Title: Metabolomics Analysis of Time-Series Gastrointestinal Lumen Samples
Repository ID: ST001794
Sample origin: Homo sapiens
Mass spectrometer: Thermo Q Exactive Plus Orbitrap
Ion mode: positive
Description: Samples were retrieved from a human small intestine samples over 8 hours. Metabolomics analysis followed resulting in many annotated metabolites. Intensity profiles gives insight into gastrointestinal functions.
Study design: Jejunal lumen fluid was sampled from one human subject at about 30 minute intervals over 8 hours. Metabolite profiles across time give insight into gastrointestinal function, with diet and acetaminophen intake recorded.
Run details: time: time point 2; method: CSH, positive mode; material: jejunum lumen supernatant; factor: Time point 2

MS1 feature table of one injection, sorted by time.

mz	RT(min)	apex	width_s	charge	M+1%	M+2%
537.3964	7.04	8.5e4	3	-	-	-
366.3742	7.05	1.2e5	7	-	-	-
805.5517	7.05	1.0e5	3	-	-	-
215.1510	7.05	8.5e4	13	-	-	-
170.0276	7.05	7.8e4	18	-	-	-
304.8955	7.05	7.7e4	2	-	-	-
228.2336	7.06	1.0e5	7	-	-	-
199.1812	7.06	8.8e4	4	-	-	-
198.1966	7.06	1.5e5	6	-	-	-
196.2206	7.06	1.1e5	19	-	-	-
596.6000	7.07	2.2e5	4	-	-	-
140.9978	7.07	1.0e5	7	-	-	-
644.5325	7.07	8.7e4	4	-	-	-
122.0968	7.09	1.3e5	2	-	-	-
638.5735	7.09	9.3e4	3	-	-	-
570.5437	7.09	2.6e5	4	1	49	-
592.5259	7.09	1.2e5	4	-	-	-
643.5296	7.11	2.4e5	4	-	-	-
593.6190	7.11	1.1e5	2	-	-	-
276.2000	7.11	7.8e4	5	-	-	-
283.2645	7.12	2.5e5	4	-	-	-
150.0273	7.12	1.7e5	39	-	-	-
214.1161	7.12	1.6e5	2	-	-	-
142.0010	7.12	7.8e4	7	-	-	-
214.1278	7.12	7.5e4	6	-	-	-
198.1964	7.13	1.3e5	5	-	-	-
214.1429	7.13	1.3e5	2	-	-	-
214.1130	7.14	1.4e5	6	-	-	-
183.1945	7.14	1.1e5	2	-	-	-
268.2280	7.14	8.7e4	5	-	-	-
198.1784	7.15	2.3e5	3	-	-	-
196.1619	7.15	1.8e5	9	-	-	-
257.1693	7.15	9.2e4	4	-	-	-
214.0644	7.15	1.3e5	3	-	-	-
227.9562	7.15	9.3e4	6	-	-	-
304.2622	7.16	1.4e5	3	-	-	-
381.2993	7.16	1.2e5	3	-	-	-
196.2187	7.16	1.0e5	3	-	-	-
360.3247	7.16	1.0e5	2	-	-	-
302.3066	7.16	8.7e4	3	-	-	-
233.1231	7.18	8.4e4	6	-	-	-
140.9979	7.18	8.3e4	3	-	-	-
626.3511	7.18	1.5e5	2	-	-	-
214.0664	7.19	2.0e5	7	-	-	-
649.4828	7.19	9.8e4	3	-	-	-
633.5086	7.20	3.2e5	5	1	45	-
628.5535	7.20	2.6e5	5	1	49	-
196.1807	7.20	1.9e5	5	-	-	-
927.7280	7.20	1.4e5	6	1	65	-
198.1968	7.20	1.3e5	5	-	-	-
228.2335	7.20	8.3e4	12	-	-	-
214.0367	7.21	2.9e5	3	-	-	-
246.2440	7.21	8.3e4	4	-	-	-
159.0271	7.24	1.4e5	10	-	-	-
656.5844	7.24	1.1e5	5	-	-	-
140.9971	7.24	1.0e5	12	-	-	-
200.9528	7.24	7.5e4	10	-	-	-
214.9581	7.25	1.6e5	4	-	-	-
264.9295	7.25	8.8e4	7	-	-	-
186.0545	7.25	8.8e4	10	-	-	-
232.1151	7.25	8.1e4	3	-	-	-
354.8958	7.26	1.1e5	6	-	-	-
196.1197	7.26	1.1e5	5	-	-	-
198.1344	7.26	9.3e4	5	-	-	-
698.2573	7.27	1.9e5	4	-	-	-
699.2586	7.27	1.6e5	3	1	66	-
342.8699	7.27	1.0e5	3	-	-	-
230.1413	7.27	9.2e4	6	-	-	-
548.8298	7.27	8.5e4	3	-	-	-
228.1971	7.28	7.9e4	9	-	-	-
588.8214	7.28	7.4e4	11	-	-	-
196.1807	7.29	1.6e5	7	-	-	-
214.1241	7.29	9.5e4	6	-	-	-
302.3065	7.29	8.1e4	5	-	-	-
158.0198	7.30	1.4e5	22	-	-	-
446.9043	7.30	9.9e4	1	-	-	-
200.9528	7.31	8.4e4	6	-	-	-
415.2123	7.31	7.9e4	4	-	-	-
158.1546	7.31	7.4e4	11	-	-	-
214.1093	7.31	3.0e5	5	-	-	-
346.8822	7.31	1.4e5	22	-	-	-
450.3426	7.31	8.4e4	3	-	-	-
680.7051	7.32	1.8e5	4	1	58	-
638.6573	7.33	1.7e5	3	1	25	-
239.1495	7.34	9.3e4	18	-	-	-
671.5247	7.34	3.6e5	5	1	53	-
615.5824	7.34	2.7e5	4	1	46	-
694.7210	7.34	1.7e5	3	1	56	-
694.6002	7.34	1.7e5	3	1	29	-
546.8327	7.34	8.5e4	6	-	-	-
217.0988	7.34	7.9e4	8	-	-	-
593.6002	7.35	4.9e5	5	1	51	-
529.4635	7.35	2.5e5	4	1	52	-
666.5698	7.35	2.5e5	3	1	42	-
196.1596	7.36	1.7e5	11	-	-	-
666.8383	7.36	8.2e4	3	-	-	-
238.0686	7.36	7.7e4	10	-	-	-
196.1796	7.38	1.6e5	16	-	-	-
626.3509	7.39	1.3e5	3	-	-	-
385.3804	7.39	1.1e5	2	-	-	-
195.1864	7.39	1.1e5	5	-	-	-
369.3526	7.41	2.8e5	5	-	-	-
690.6058	7.41	1.8e5	4	1	25	-
159.0271	7.41	1.4e5	5	-	-	-
228.1970	7.41	7.9e4	5	-	-	-
196.1602	7.42	1.6e5	8	-	-	-
341.3177	7.43	1.8e5	3	-	-	-
161.0266	7.43	7.9e4	4	-	-	-
649.5191	7.44	1.2e5	4	-	-	-
370.3561	7.44	1.1e5	3	-	-	-
378.2992	7.44	9.7e4	3	-	-	-
662.5746	7.44	2.3e5	4	1	49	-
196.2200	7.44	1.1e5	8	-	-	-
447.9055	7.44	8.9e4	5	-	-	-
432.2404	7.44	8.8e4	4	-	-	-
180.1026	7.45	1.5e5	12	-	-	-
158.0353	7.45	1.1e5	10	-	-	-
492.8858	7.45	8.9e4	5	-	-	-
159.0271	7.46	1.3e5	7	-	-	-
178.1345	7.46	1.3e5	2	-	-	-
490.8712	7.46	1.1e5	4	-	-	-
158.0634	7.46	9.0e4	2	-	-	-
256.0473	7.46	7.9e4	8	-	-	-
198.1968	7.47	1.3e5	5	-	-	-
172.1339	7.47	1.2e5	8	-	-	-
214.1435	7.48	2.5e5	4	-	-	-
125.9867	7.48	1.1e5	3	-	-	-
196.1217	7.48	1.0e5	6	-	-	-
198.1364	7.48	8.5e4	9	-	-	-
401.3747	7.48	7.9e4	2	-	-	-
304.8954	7.48	7.5e4	16	-	-	-
186.1861	7.48	7.3e4	3	-	-	-
469.3302	7.49	1.2e5	3	-	-	-
414.8699	7.49	1.2e5	4	-	-	-
160.0150	7.49	9.3e4	4	-	-	-
702.8654	7.49	8.1e4	7	-	-	-
276.1998	7.49	8.0e4	4	-	-	-
454.2943	7.49	7.9e4	2	-	-	-
283.2834	7.49	7.4e4	10	-	-	-
805.5526	7.50	1.0e5	5	-	-	-
339.3464	7.50	8.2e4	4	-	-	-
200.9528	7.50	7.9e4	7	-	-	-
600.8470	7.50	7.9e4	9	-	-	-
198.1775	7.50	3.2e5	25	-	-	-
644.8501	7.51	8.8e4	12	-	-	-
149.0603	7.51	7.8e4	8	-	-	-
268.2279	7.51	7.5e4	37	-	-	-
215.1058	7.52	1.1e5	7	-	-	-
156.1389	7.52	9.3e4	5	-	-	-
214.0541	7.52	8.9e4	5	-	-	-
745.5980	7.52	8.7e4	4	-	-	-
196.1807	7.53	1.7e5	17	-	-	-
534.5264	7.53	1.3e5	5	-	-	-
177.0221	7.53	8.7e4	3	-	-	-
210.0591	7.53	1.4e5	7	-	-	-
140.1269	7.53	8.9e4	6	-	-	-
360.3249	7.53	8.5e4	3	-	-	-
155.1548	7.54	7.6e4	21	-	-	-
850.6767	7.55	1.3e5	3	-	-	-
196.1619	7.56	1.3e5	2	-	-	-
164.9306	7.56	1.1e5	4	-	-	-
198.9574	7.57	9.4e4	3	-	-	-
744.8539	7.57	9.0e4	8	-	-	-
302.3063	7.57	8.8e4	3	-	-	-
186.0543	7.57	7.7e4	14	-	-	-
198.2351	7.57	7.3e4	11	-	-	-
214.0679	7.59	1.9e5	14	-	-	-
214.1173	7.59	1.4e5	5	-	-	-
142.1596	7.59	1.2e5	5	-	-	-
159.0270	7.59	1.1e5	4	-	-	-
132.1388	7.59	8.3e4	9	-	-	-
712.8383	7.59	8.0e4	3	-	-	-
209.2021	7.60	1.3e5	2	-	-	-
138.0919	7.60	9.4e4	4	-	-	-
419.3174	7.60	8.9e4	4	-	-	-
492.8857	7.60	8.9e4	4	-	-	-
832.2440	7.61	4.2e5	3	1	59	41
635.5035	7.61	2.0e5	2	-	-	-
576.5371	7.61	1.4e5	2	-	-	-
1009.8070	7.61	1.1e5	4	-	-	-
160.0149	7.61	9.7e4	5	-	-	-
597.4660	7.61	8.5e4	3	-	-	-
450.3425	7.61	8.3e4	4	-	-	-
230.1413	7.61	7.7e4	13	-	-	-
214.0365	7.62	4.0e5	6	-	-	-
228.2336	7.62	8.0e4	13	-	-	-
196.2219	7.63	9.5e4	11	-	-	-
167.0346	7.63	7.4e4	7	-	-	-
157.0841	7.63	1.2e5	2	-	-	-
220.1683	7.63	8.4e4	6	-	-	-
168.1239	7.63	8.2e4	3	-	-	-
620.5332	7.64	2.9e5	5	-	-	-
614.5738	7.64	1.1e5	2	-	-	-
588.8212	7.64	8.3e4	16	-	-	-
1010.8119	7.64	8.1e4	4	-	-	-
281.2680	7.65	1.1e5	6	-	-	-
198.1345	7.65	9.4e4	15	-	-	-
142.0043	7.66	3.2e5	4	-	-	-
214.1191	7.66	1.2e5	6	-	-	-
140.9976	7.66	1.1e5	6	-	-	-
